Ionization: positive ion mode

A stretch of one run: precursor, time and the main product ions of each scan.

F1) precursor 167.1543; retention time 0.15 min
# m/z;intensidade
167.154;21
143.997;5
125.986;4
109.065;5
102.970;16
84.960;100

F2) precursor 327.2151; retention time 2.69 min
# m/z;intensidade
327.214;100
183.085;7
165.074;12
164.070;9
163.112;7
153.091;8
137.096;7
125.096;12
123.081;11
109.065;10
107.086;9
99.044;11
97.065;6
95.086;6
95.049;8
85.065;7
71.049;7
70.065;14

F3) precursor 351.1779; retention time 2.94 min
# m/z;intensidade
351.178;100
165.091;5
155.107;4
153.041;7
133.102;4
127.039;4
125.096;4
123.081;4
109.065;7
107.086;5
99.081;4
99.044;8
95.049;4
93.070;5
83.049;4
81.070;4
70.065;4
59.050;4

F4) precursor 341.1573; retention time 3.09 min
# m/z;intensidade
341.157;100
307.154;10
289.143;6
267.157;8
183.085;6
182.082;9
181.050;13
169.050;7
165.074;8
164.071;10
153.091;7
125.096;7
123.080;7
111.081;11
109.065;7
99.044;13
95.086;6
95.049;7

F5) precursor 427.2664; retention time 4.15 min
# m/z;intensidade
427.266;100
393.226;11
183.102;16
167.107;17
165.091;13
145.101;15
135.081;13
133.101;11
125.096;22
123.081;18
119.086;11
107.086;23
99.044;28
97.065;17
95.086;19
93.070;12
89.060;11
81.070;21

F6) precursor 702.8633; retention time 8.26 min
# m/z;intensidade
362.926;11
227.954;4
226.951;100
158.964;55
90.977;49

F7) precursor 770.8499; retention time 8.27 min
# m/z;intensidade
362.926;17
226.951;100
158.964;56
91.890;8
90.977;47

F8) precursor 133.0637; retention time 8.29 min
# m/z;intensidade
133.064;6
119.957;6
118.967;4
117.960;34
99.006;8
98.007;44
91.001;5
90.001;19
89.002;100
88.004;6

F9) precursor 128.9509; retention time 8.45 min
# m/z;intensidade
113.964;61
111.968;4
96.009;7
87.004;100
86.006;6
77.999;18
